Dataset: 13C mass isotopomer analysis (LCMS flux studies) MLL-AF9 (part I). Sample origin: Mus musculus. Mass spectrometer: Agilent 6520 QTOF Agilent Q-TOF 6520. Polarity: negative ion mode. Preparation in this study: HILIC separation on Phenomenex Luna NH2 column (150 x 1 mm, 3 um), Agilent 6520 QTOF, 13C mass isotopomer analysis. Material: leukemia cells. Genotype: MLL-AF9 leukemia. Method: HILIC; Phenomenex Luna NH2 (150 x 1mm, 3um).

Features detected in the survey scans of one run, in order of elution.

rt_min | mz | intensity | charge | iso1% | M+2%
31.29 | 527.314 | 2.4e3 | 1 | 42 | -
31.30 | 439.281 | 2.0e3 | 1 | 40 | -
31.30 | 359.116 | 1.5e3 | - | - | -
31.30 | 388.131 | 1.4e3 | - | - | -
31.32 | 525.319 | 4.2e3 | - | - | -
31.32 | 249.974 | 1.5e3 | - | - | -
31.37 | 329.091 | 1.4e3 | - | - | -
31.37 | 599.442 | 1.3e3 | - | - | -
31.37 | 256.235 | 1.2e3 | - | - | -
31.37 | 195.809 | 1.2e3 | - | - | -
31.40 | 1161.304 | 1.5e3 | - | - | -
31.42 | 463.328 | 1.6e3 | 1 | 47 | -
31.44 | 702.524 | 1.2e3 | - | - | -
31.45 | 802.564 | 3.0e3 | - | - | -
31.45 | 479.303 | 1.3e3 | - | - | -
31.47 | 463.323 | 2.1e3 | 1 | 36 | 28
31.47 | 400.053 | 1.3e3 | - | - | -
31.50 | 467.145 | 1.4e3 | - | - | -
31.52 | 519.270 | 2.1e3 | - | - | -
31.52 | 539.323 | 1.9e3 | - | - | -
31.52 | 328.033 | 1.3e3 | - | - | -
31.54 | 518.278 | 3.1e3 | - | - | -
31.54 | 359.120 | 1.5e3 | - | - | -
31.54 | 330.078 | 1.4e3 | - | - | -
31.55 | 445.132 | 1.9e3 | - | - | -
31.55 | 828.583 | 1.2e3 | 1 | 65 | -
31.57 | 849.611 | 1.4e3 | - | - | -
31.59 | 847.610 | 3.0e3 | - | - | -
31.59 | 586.503 | 2.0e3 | - | - | -
31.59 | 878.533 | 1.6e3 | - | - | -
31.62 | 208.933 | 1.7e3 | - | - | -
31.62 | 639.210 | 1.4e3 | - | - | -
31.62 | 444.234 | 1.3e3 | - | - | -
31.65 | 654.558 | 2.0e3 | - | - | -
31.65 | 803.571 | 1.9e3 | - | - | -
31.69 | 443.237 | 3.0e3 | - | - | -
31.69 | 770.549 | 3.0e3 | - | - | -
31.70 | 445.230 | 1.9e3 | - | - | -
31.72 | 701.521 | 2.9e3 | - | - | -
31.74 | 764.575 | 2.4e3 | - | - | -
31.74 | 728.530 | 2.1e3 | - | - | -
31.75 | 423.091 | 1.6e3 | 1 | 40 | -
31.75 | 880.527 | 1.3e3 | - | - | -
31.77 | 793.567 | 1.4e3 | - | - | -
31.77 | 686.593 | 1.4e3 | - | - | -
31.77 | 230.985 | 1.3e3 | - | - | -
31.77 | 400.053 | 1.3e3 | - | - | -
31.79 | 726.536 | 3.8e3 | - | - | -
31.79 | 870.612 | 1.6e3 | - | - | -
31.80 | 1026.362 | 4.9e3 | - | - | -
31.80 | 345.088 | 3.5e3 | - | - | -
31.82 | 628.542 | 3.1e3 | - | - | -
31.82 | 331.102 | 1.7e3 | - | - | -
31.82 | 293.177 | 1.2e3 | - | - | -
31.84 | 630.541 | 1.7e3 | - | - | -
31.84 | 347.087 | 1.5e3 | - | - | -
31.84 | 193.053 | 1.3e3 | - | - | -
31.87 | 824.573 | 2.1e3 | - | - | -
31.87 | 804.575 | 1.6e3 | - | - | -
31.87 | 686.585 | 1.2e3 | - | - | -
31.89 | 1027.361 | 2.5e3 | - | - | -
31.89 | 848.605 | 1.8e3 | - | - | -
31.90 | 345.085 | 3.1e3 | - | - | -
31.90 | 330.975 | 1.2e3 | - | - | -
31.94 | 771.567 | 1.6e3 | - | - | -
31.95 | 599.443 | 1.5e3 | - | - | -
31.95 | 329.095 | 1.4e3 | - | - | -
31.97 | 467.139 | 1.3e3 | - | - | -
32.00 | 171.138 | 2.1e3 | - | - | -
32.00 | 389.307 | 1.6e3 | - | - | -
32.04 | 466.170 | 1.8e3 | - | - | -
32.04 | 727.541 | 1.4e3 | - | - | -
32.04 | 659.571 | 1.2e3 | - | - | -
32.05 | 849.626 | 1.2e3 | - | - | -
32.09 | 208.936 | 1.3e3 | - | - | -
32.12 | 774.553 | 3.6e3 | - | - | -
32.14 | 330.080 | 1.6e3 | - | - | -
32.14 | 312.907 | 1.3e3 | - | - | -
32.14 | 862.643 | 1.3e3 | - | - | -
32.14 | 349.078 | 1.2e3 | - | - | -
32.15 | 849.642 | 1.6e3 | 1 | 52 | -
32.17 | 519.276 | 1.5e3 | - | - | -
32.19 | 208.933 | 1.7e3 | - | - | -
32.20 | 756.546 | 1.3e3 | - | - | -
32.22 | 326.034 | 2.8e3 | - | - | -
32.22 | 141.016 | 1.8e3 | - | - | -
32.24 | 519.264 | 1.6e3 | - | - | -
32.24 | 878.528 | 1.4e3 | 1 | 58 | -
32.25 | 824.573 | 1.9e3 | - | - | -
32.25 | 639.206 | 1.3e3 | - | - | -
32.27 | 776.564 | 1.3e3 | 1 | 59 | -
32.29 | 764.579 | 2.6e3 | - | - | -
32.29 | 737.532 | 1.6e3 | - | - | -
32.30 | 327.031 | 4.8e3 | - | - | -
32.32 | 345.089 | 3.5e3 | - | - | -
32.34 | 347.088 | 1.7e3 | - | - | -
32.35 | 788.544 | 1.5e3 | - | - | -
32.37 | 466.141 | 2.4e3 | - | - | -
32.37 | 328.031 | 1.4e3 | - | - | -
32.39 | 401.049 | 2.2e3 | - | - | -
32.39 | 311.168 | 1.5e3 | - | - | -
32.39 | 370.242 | 1.5e3 | - | - | -
32.39 | 849.632 | 1.4e3 | - | - | -
32.39 | 248.042 | 1.4e3 | - | - | -
32.39 | 393.278 | 1.3e3 | - | - | -
32.39 | 516.151 | 1.2e3 | - | - | -
32.40 | 880.531 | 1.3e3 | - | - | -
32.44 | 388.130 | 1.5e3 | - | - | -
32.45 | 847.617 | 3.3e3 | - | - | -
32.45 | 444.235 | 1.5e3 | - | - | -
32.45 | 835.620 | 1.4e3 | - | - | -
32.47 | 215.031 | 1.7e3 | - | - | -
32.49 | 629.542 | 1.6e3 | - | - | -
32.49 | 765.581 | 1.4e3 | - | - | -
32.49 | 195.030 | 1.2e3 | - | - | -
32.52 | 249.973 | 1.5e3 | - | - | -
32.52 | 659.569 | 1.4e3 | - | - | -
32.52 | 257.926 | 1.2e3 | - | - | -
32.55 | 443.234 | 3.8e3 | - | - | -
32.55 | 466.125 | 2.5e3 | - | - | -
32.57 | 580.079 | 2.4e3 | - | - | -
32.57 | 848.619 | 1.7e3 | - | - | -
32.59 | 736.528 | 2.3e3 | - | - | -
32.59 | 878.523 | 1.3e3 | - | - | -
32.64 | 389.118 | 1.2e3 | - | - | -
32.65 | 840.592 | 1.2e3 | - | - | -
32.67 | 271.154 | 1.9e3 | - | - | -
32.67 | 130.992 | 1.5e3 | - | - | -
32.67 | 257.923 | 1.2e3 | - | - | -
32.69 | 392.289 | 1.3e3 | - | - | -
32.70 | 519.270 | 1.9e3 | - | - | -
32.70 | 828.586 | 1.8e3 | - | - | -
32.70 | 516.153 | 1.3e3 | - | - | -
32.70 | 704.599 | 1.2e3 | - | - | -
32.74 | 370.242 | 1.4e3 | - | - | -
32.74 | 180.989 | 1.4e3 | - | - | -
32.74 | 786.562 | 1.2e3 | - | - | -
32.75 | 824.560 | 1.7e3 | - | - | -
32.75 | 195.809 | 1.3e3 | - | - | -
32.75 | 878.521 | 1.3e3 | - | - | -
32.75 | 575.117 | 1.2e3 | - | - | -
32.77 | 830.593 | 1.7e3 | - | - | -
32.77 | 467.134 | 1.5e3 | - | - | -
32.77 | 849.655 | 1.5e3 | - | - | -
32.77 | 265.146 | 1.2e3 | - | - | -
32.79 | 771.574 | 1.2e3 | - | - | -
32.82 | 675.484 | 1.5e3 | - | - | -
32.82 | 215.032 | 1.4e3 | - | - | -
32.82 | 248.043 | 1.4e3 | - | - | -
32.82 | 786.555 | 1.3e3 | - | - | -
32.85 | 407.158 | 1.5e3 | - | - | -
32.85 | 293.175 | 1.3e3 | - | - | -
32.87 | 848.633 | 1.8e3 | - | - | -
32.87 | 211.077 | 1.5e3 | - | - | -
32.89 | 659.561 | 1.8e3 | - | - | -
32.90 | 649.473 | 1.5e3 | - | - | -
32.92 | 582.075 | 1.2e3 | - | - | -
32.94 | 674.485 | 1.4e3 | - | - | -
32.94 | 400.054 | 1.3e3 | - | - | -
32.97 | 639.209 | 1.3e3 | - | - | -
32.97 | 675.336 | 1.2e3 | - | - | -
32.99 | 966.994 | 1.6e3 | - | - | -
32.99 | 208.070 | 1.2e3 | - | - | -
33.00 | 625.460 | 1.4e3 | - | - | -
33.00 | 328.032 | 1.3e3 | - | - | -
33.02 | 982.992 | 1.6e3 | - | - | -
33.02 | 896.020 | 1.5e3 | - | - | -
33.02 | 727.992 | 1.3e3 | - | - | -
33.02 | 311.169 | 1.3e3 | - | - | -
33.02 | 666.299 | 1.2e3 | - | - | -
33.02 | 827.986 | 1.2e3 | - | - | -
33.05 | 659.554 | 1.3e3 | - | - | -
33.07 | 445.229 | 1.6e3 | 1 | 41 | -
33.07 | 675.335 | 1.3e3 | - | - | -
33.07 | 703.507 | 1.2e3 | - | - | -
33.09 | 174.988 | 1.4e3 | - | - | -
33.10 | 329.089 | 1.3e3 | - | - | -
33.10 | 675.488 | 1.2e3 | - | - | -
33.14 | 197.804 | 1.2e3 | - | - | -
33.15 | 256.235 | 1.3e3 | - | - | -
33.17 | 331.101 | 1.6e3 | - | - | -
33.19 | 679.542 | 1.6e3 | - | - | -
33.22 | 890.639 | 5.8e3 | - | - | -
33.25 | 199.168 | 1.3e3 | - | - | -
33.27 | 466.147 | 2.4e3 | - | - | -
33.30 | 525.140 | 1.5e3 | - | - | -
33.32 | 659.563 | 1.5e3 | 1 | 47 | -
33.32 | 793.555 | 1.2e3 | - | - | -
33.34 | 393.278 | 1.3e3 | - | - | -
33.34 | 249.974 | 1.3e3 | - | - | -
33.37 | 891.633 | 3.9e3 | - | - | -
33.37 | 331.099 | 1.4e3 | - | - | -
33.37 | 227.200 | 1.4e3 | - | - | -
33.37 | 663.531 | 1.2e3 | - | - | -
33.40 | 208.934 | 1.3e3 | - | - | -
33.40 | 311.167 | 1.3e3 | - | - | -
33.40 | 629.520 | 1.2e3 | - | - | -
33.40 | 389.117 | 1.2e3 | - | - | -
33.42 | 725.521 | 2.2e3 | - | - | -
33.44 | 603.473 | 1.8e3 | - | - | -
33.44 | 215.033 | 1.8e3 | - | - | -
33.44 | 625.459 | 1.3e3 | - | - | -
33.44 | 906.633 | 1.3e3 | - | - | -
33.44 | 444.238 | 1.2e3 | - | - | -
33.45 | 325.184 | 1.2e3 | - | - | -
33.47 | 423.095 | 1.5e3 | - | - | -
33.47 | 663.526 | 1.3e3 | - | - | -
33.49 | 407.154 | 1.8e3 | - | - | -
33.49 | 193.054 | 1.2e3 | - | - | -
33.50 | 593.131 | 1.2e3 | - | - | -
33.54 | 359.117 | 1.8e3 | - | - | -
33.59 | 728.552 | 1.6e3 | - | - | -
33.62 | 629.517 | 1.3e3 | - | - | -
33.62 | 516.152 | 1.2e3 | - | - | -
33.64 | 675.337 | 1.2e3 | - | - | -
33.74 | 248.042 | 1.2e3 | - | - | -
33.77 | 517.275 | 1.3e3 | - | - | -
33.80 | 824.504 | 2.4e3 | - | - | -
33.80 | 779.594 | 2.2e3 | - | - | -
33.80 | 784.558 | 1.7e3 | - | - | -
33.80 | 359.114 | 1.5e3 | - | - | -
33.84 | 331.104 | 1.3e3 | - | - | -
33.84 | 629.509 | 1.3e3 | - | - | -
33.87 | 211.078 | 1.8e3 | - | - | -
33.87 | 284.266 | 1.2e3 | - | - | -
33.89 | 757.555 | 1.5e3 | - | - | -
33.90 | 823.578 | 1.3e3 | - | - | -
33.92 | 619.430 | 1.4e3 | - | - | -
33.99 | 193.052 | 1.2e3 | - | - | -
33.99 | 331.100 | 1.2e3 | - | - | -
34.00 | 444.235 | 1.2e3 | - | - | -
34.02 | 329.095 | 1.3e3 | - | - | -
34.04 | 704.602 | 1.7e3 | - | - | -
34.04 | 347.089 | 1.5e3 | - | - | -
34.05 | 605.471 | 1.3e3 | - | - | -
34.05 | 325.184 | 1.3e3 | - | - | -
34.17 | 249.971 | 1.2e3 | - | - | -
34.20 | 445.133 | 1.7e3 | - | - | -
34.22 | 865.582 | 1.7e3 | - | - | -
34.27 | 466.153 | 2.4e3 | - | - | -
34.27 | 121.029 | 1.8e3 | - | - | -
34.29 | 822.594 | 1.6e3 | - | - | -
34.32 | 786.551 | 1.2e3 | - | - | -
34.40 | 588.509 | 1.2e3 | - | - | -
34.44 | 822.602 | 1.4e3 | - | - | -
34.45 | 824.503 | 2.4e3 | 1 | 59 | -
34.49 | 138.019 | 1.2e3 | - | - | -
34.64 | 809.581 | 1.2e3 | - | - | -
34.67 | 347.090 | 1.3e3 | - | - | -
34.69 | 271.152 | 1.4e3 | - | - | -
34.72 | 466.159 | 2.0e3 | - | - | -
34.72 | 604.484 | 1.5e3 | - | - | -
34.77 | 467.153 | 1.2e3 | - | - | -
